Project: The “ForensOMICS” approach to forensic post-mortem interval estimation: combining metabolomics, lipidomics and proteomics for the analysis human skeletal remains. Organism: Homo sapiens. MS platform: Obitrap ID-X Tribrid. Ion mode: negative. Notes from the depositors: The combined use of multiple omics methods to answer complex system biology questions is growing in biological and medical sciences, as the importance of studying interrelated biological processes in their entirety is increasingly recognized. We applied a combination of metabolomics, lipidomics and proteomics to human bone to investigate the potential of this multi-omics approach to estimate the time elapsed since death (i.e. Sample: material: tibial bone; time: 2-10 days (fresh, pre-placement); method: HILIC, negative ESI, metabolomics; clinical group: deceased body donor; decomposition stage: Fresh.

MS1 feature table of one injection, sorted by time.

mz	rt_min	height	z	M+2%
894.649	12.19	5.5e4	-	-
928.829	12.19	3.3e4	-	-
770.793	12.20	4.3e4	-	-
409.289	12.20	3.5e4	-	-
576.861	12.21	1.3e5	-	-
564.818	12.21	3.4e4	-	-
498.845	12.22	5.5e4	-	-
530.368	12.22	5.3e4	-	-
954.845	12.22	5.0e4	-	-
648.368	12.22	4.5e4	-	-
636.822	12.22	4.2e4	-	-
780.823	12.22	3.9e4	-	-
895.653	12.22	3.6e4	-	-
766.781	12.22	3.2e4	-	-
1087.747	12.22	3.1e4	-	-
510.879	12.23	9.6e4	-	-
640.836	12.23	8.1e4	-	-
911.677	12.23	8.0e4	-	-
439.281	12.23	7.0e4	1	39
560.347	12.23	5.5e4	-	-
426.846	12.23	4.0e4	-	-
754.547	12.23	3.5e4	-	-
708.824	12.24	6.4e4	-	-
827.583	12.24	6.2e4	1	-
977.757	12.24	5.7e4	1	-
370.242	12.25	5.1e4	-	-
430.858	12.25	4.7e4	-	-
955.849	12.25	4.0e4	1	-
681.505	12.25	3.1e4	1	-
712.835	12.26	7.1e4	-	-
562.820	12.26	5.6e4	-	-
912.678	12.26	4.6e4	-	-
638.829	12.26	3.7e4	-	-
704.809	12.26	3.3e4	-	-
768.781	12.26	3.1e4	-	-
909.677	12.27	1.1e5	1	-
588.895	12.27	8.2e4	-	-
411.268	12.27	4.7e4	-	-
786.840	12.27	3.5e4	-	-
572.849	12.28	1.3e5	-	-
483.326	12.28	7.4e4	1	-
706.816	12.28	4.0e4	-	-
718.853	12.29	6.7e4	-	-
508.347	12.29	6.6e4	-	-
646.853	12.29	4.9e4	-	-
444.889	12.29	3.7e4	-	-
374.905	12.30	1.2e5	-	-
870.631	12.30	8.3e4	1	-
394.261	12.30	7.7e4	-	-
826.586	12.30	6.1e4	-	-
946.648	12.30	4.4e4	-	-
979.758	12.30	3.9e4	1	-
570.841	12.30	3.7e4	-	-
428.843	12.30	3.1e4	-	-
904.602	12.30	3.0e4	-	-
368.888	12.31	1.5e5	-	-
574.847	12.31	4.5e4	-	-
364.876	12.31	4.2e4	-	-
698.794	12.31	4.1e4	-	-
568.835	12.31	4.0e4	-	-
358.859	12.31	3.7e4	-	-
377.299	12.31	3.1e4	-	-
406.268	12.41	1.4e5	-	-
927.762	12.41	5.4e4	1	18
359.261	12.41	4.9e4	-	-
901.746	12.41	4.8e4	1	21
1053.880	12.50	1.2e5	1	33
458.861	12.51	3.2e4	-	-
462.877	12.51	3.1e4	-	-
780.822	12.54	4.3e4	-	-
444.889	12.54	3.9e4	-	-
368.888	12.55	1.4e5	1	-
808.772	12.56	3.8e4	1	-
424.909	12.56	3.0e4	-	-
366.873	12.58	3.2e4	-	-
498.845	12.59	5.7e4	-	-
430.858	12.60	4.2e4	-	-
358.859	12.62	3.6e4	-	-
559.344	12.64	1.6e5	-	-
956.861	12.64	7.9e4	1	22
412.121	12.64	7.1e4	-	-
881.661	12.64	6.8e4	-	-
517.298	12.64	6.7e4	-	-
634.820	12.64	6.1e4	-	-
726.384	12.64	5.0e4	-	-
831.560	12.64	4.6e4	-	-
684.337	12.64	3.8e4	1	-
600.373	12.64	3.8e4	-	-
496.831	12.64	3.5e4	-	-
650.865	12.65	1.2e5	-	-
937.625	12.65	1.2e5	-	-
370.885	12.65	6.0e4	-	-
506.860	12.65	5.5e4	-	-
714.840	12.65	4.0e4	-	-
646.853	12.66	5.3e4	-	-
776.811	12.66	4.0e4	-	-
786.840	12.66	3.9e4	-	-
526.848	12.66	3.6e4	-	-
464.876	12.66	3.6e4	-	-
698.794	12.66	3.6e4	-	-
642.834	12.66	3.5e4	-	-
770.793	12.66	3.5e4	-	-
594.836	12.66	3.0e4	-	-
530.368	12.67	5.5e4	-	-
432.863	12.67	4.8e4	-	-
376.902	12.67	3.9e4	-	-
718.853	12.68	5.9e4	-	-
564.818	12.68	3.9e4	-	-
755.544	12.69	4.1e4	-	-
1049.797	12.69	3.8e4	1	-
992.638	12.69	3.3e4	1	-
576.861	12.70	1.4e5	-	-
945.645	12.70	9.9e4	1	40
439.282	12.70	9.8e4	-	-
648.368	12.70	5.6e4	1	54
370.242	12.70	5.3e4	-	-
636.822	12.70	4.4e4	-	-
754.547	12.70	4.2e4	-	-
700.794	12.70	3.4e4	-	-
570.841	12.70	3.4e4	-	-
512.876	12.70	3.3e4	-	-
997.683	12.70	3.2e4	-	-
508.874	12.71	1.5e5	-	-
795.592	12.71	1.2e5	-	-
894.649	12.71	8.4e4	-	-
578.866	12.71	7.9e4	-	-
712.835	12.71	6.7e4	-	-
773.485	12.71	6.2e4	-	-
527.445	12.71	6.2e4	-	-
1091.844	12.71	5.5e4	-	-
560.347	12.71	5.0e4	-	-
873.607	12.71	4.8e4	1	-
568.835	12.71	4.7e4	-	-
656.882	12.71	4.1e4	-	-
825.584	12.71	3.9e4	-	-
930.845	12.71	3.9e4	1	-
606.321	12.71	3.7e4	1	52
704.809	12.71	3.5e4	-	-
982.676	12.71	3.2e4	-	-
520.908	12.72	1.4e5	1	-
442.892	12.72	1.1e5	-	-
508.347	12.72	7.9e4	1	-
988.695	12.72	4.0e4	-	-
409.289	12.72	3.8e4	-	-
530.865	12.72	3.0e4	2	-
710.822	12.72	3.0e4	-	-
510.879	12.73	1.0e5	-	-
708.824	12.73	7.2e4	-	-
638.829	12.73	3.9e4	-	-
796.594	12.74	6.8e4	-	-
411.268	12.74	6.0e4	1	33
494.833	12.74	5.6e4	-	-
895.652	12.74	5.5e4	-	-
1092.845	12.74	5.2e4	1	-
574.847	12.74	4.7e4	-	-
991.637	12.74	3.4e4	-	-
436.875	12.74	1.3e5	1	40
977.757	12.74	1.1e5	1	71
394.261	12.74	8.3e4	1	-
753.544	12.74	7.0e4	-	-
797.591	12.74	7.0e4	-	-
562.820	12.74	5.4e4	-	-
936.696	12.74	4.6e4	1	38
987.692	12.74	4.6e4	-	-
630.807	12.74	4.1e4	-	-
434.860	12.74	3.3e4	-	-
473.253	12.74	3.0e4	-	-
504.862	12.75	1.4e5	1	-
572.849	12.75	1.2e5	-	-
374.905	12.75	1.1e5	-	-
644.848	12.75	1.0e5	1	-
566.832	12.75	6.5e4	-	-
500.849	12.75	5.0e4	-	-
702.806	12.75	5.0e4	-	-
426.846	12.75	4.2e4	-	-
441.279	12.75	4.2e4	-	-
706.816	12.75	4.2e4	-	-
913.678	12.75	3.1e4	-	-
681.505	12.75	3.0e4	-	-
640.836	12.76	8.8e4	-	-
588.895	12.76	7.8e4	-	-
364.876	12.76	3.9e4	-	-
430.926	12.76	3.2e4	-	-
532.864	12.76	3.0e4	-	-
359.261	12.85	5.0e4	-	-
929.778	12.85	5.0e4	1	28
903.762	12.85	4.3e4	1	18
424.909	13.02	3.4e4	-	-
945.646	13.03	9.5e4	1	-
894.649	13.03	6.0e4	-	-
684.337	13.03	4.4e4	1	-
958.715	13.03	3.5e4	-	-
916.670	13.03	3.2e4	1	-
786.840	13.04	4.1e4	-	-
1026.689	13.04	3.3e4	-	-
772.795	13.05	3.1e4	-	-
895.653	13.07	4.4e4	-	-
913.678	13.07	3.9e4	-	-
473.253	13.07	3.3e4	-	-
720.408	13.07	3.2e4	-	-
